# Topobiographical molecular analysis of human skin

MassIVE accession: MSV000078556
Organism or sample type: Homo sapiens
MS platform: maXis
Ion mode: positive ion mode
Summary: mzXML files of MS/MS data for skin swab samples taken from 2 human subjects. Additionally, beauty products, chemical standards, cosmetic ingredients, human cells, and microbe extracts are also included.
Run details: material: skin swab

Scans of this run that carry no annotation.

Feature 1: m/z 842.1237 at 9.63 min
**VS >50%** 838.6339 / 839.1391 / 839.6367
**S 15-50%** 173.1535 / 840.1411 / 842.1198
**M 4-15%** 115.1120 / 117.0912 / 174.1407 / 175.1318 / 231.1970 / 233.1737 / 291.2211 / 424.3382

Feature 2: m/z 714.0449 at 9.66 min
**VS >50%** 714.0377
**S 15-50%** 173.1528 / 231.1971
**M 4-15%** 115.1114 / 117.0895 / 175.1297 / 233.1744 / 269.7178 / 289.2357 / 327.7566 / 328.2634 / 347.2731 / 356.7811 / 359.2547 / 385.8081 / 473.8625 / 549.4418 / 710.4973

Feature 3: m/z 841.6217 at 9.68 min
**VS >50%** 838.6384 / 839.1392 / 839.6372 / 841.6150
**S 15-50%** 173.1527
**M 4-15%** 115.1109 / 117.0904 / 174.1555 / 175.1340 / 231.1961 / 233.1754 / 269.7177

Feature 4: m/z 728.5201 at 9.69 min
**VS >50%** 725.0306 / 725.5327 / 726.0350
**S 15-50%** 726.5350 / 728.5109
**M 4-15%** 115.1125 / 173.1533

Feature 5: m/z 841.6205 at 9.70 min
**VS >50%** 838.6349 / 839.1375 / 839.6381 / 841.6166
**M 4-15%** 115.1107 / 117.0904 / 173.1533 / 175.1333 / 231.1951 / 233.1739

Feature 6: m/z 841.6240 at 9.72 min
**VS >50%** 838.6360 / 839.1389 / 841.6132
**S 15-50%** 839.6395
**M 4-15%** 115.1115 / 117.0911 / 173.1528 / 231.1949

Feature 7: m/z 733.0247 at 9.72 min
**VS >50%** 733.0156
**S 15-50%** 729.0164 / 729.5139 / 730.0103
**M 4-15%** 107.0885 / 115.1138 / 117.0914 / 149.1340 / 175.1375 / 269.2509 / 281.2440 / 451.6666 / 728.5092 / 730.5063 / 730.5277 / 730.5432 / 730.6071 / 731.5220

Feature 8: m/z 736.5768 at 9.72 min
**VS >50%** 733.0228 / 733.5176 / 734.0170 / 734.4993 / 736.5725
**S 15-50%** 115.1117 / 117.0910 / 173.1535 / 269.2495 / 272.1969 / 714.5247 / 734.5380 / 734.8892
**M 4-15%** 253.2135 / 371.7724 / 481.3658 / 733.2778 / 733.5831

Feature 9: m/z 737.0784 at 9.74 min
**VS >50%** 173.1533 / 734.0180 / 734.5222 / 735.4948 / 737.0718
**S 15-50%** 115.1133 / 272.1642 / 303.2382 / 312.3065 / 359.9423 / 409.3795 / 617.9824 / 666.7302 / 733.0113 / 733.5148 / 733.7849 / 734.3882 / 735.0333

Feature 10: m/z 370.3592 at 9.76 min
**VS >50%** 368.4250
**M 4-15%** 91.0510 / 105.0675 / 109.0997 / 121.1022 / 133.1017 / 161.1331 / 163.1472 / 181.0299 / 215.9589 / 216.1803 / 243.2093 / 262.0109 / 354.2320 / 368.1402 / 368.2121

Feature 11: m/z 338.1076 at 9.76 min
**VS >50%** 250.8715 / 336.2576 / 338.1105

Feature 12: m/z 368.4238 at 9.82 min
**VS >50%** 368.4252
**S 15-50%** 366.1340
**M 4-15%** 201.1575 / 215.1709 / 216.9272 / 245.2261 / 365.1363
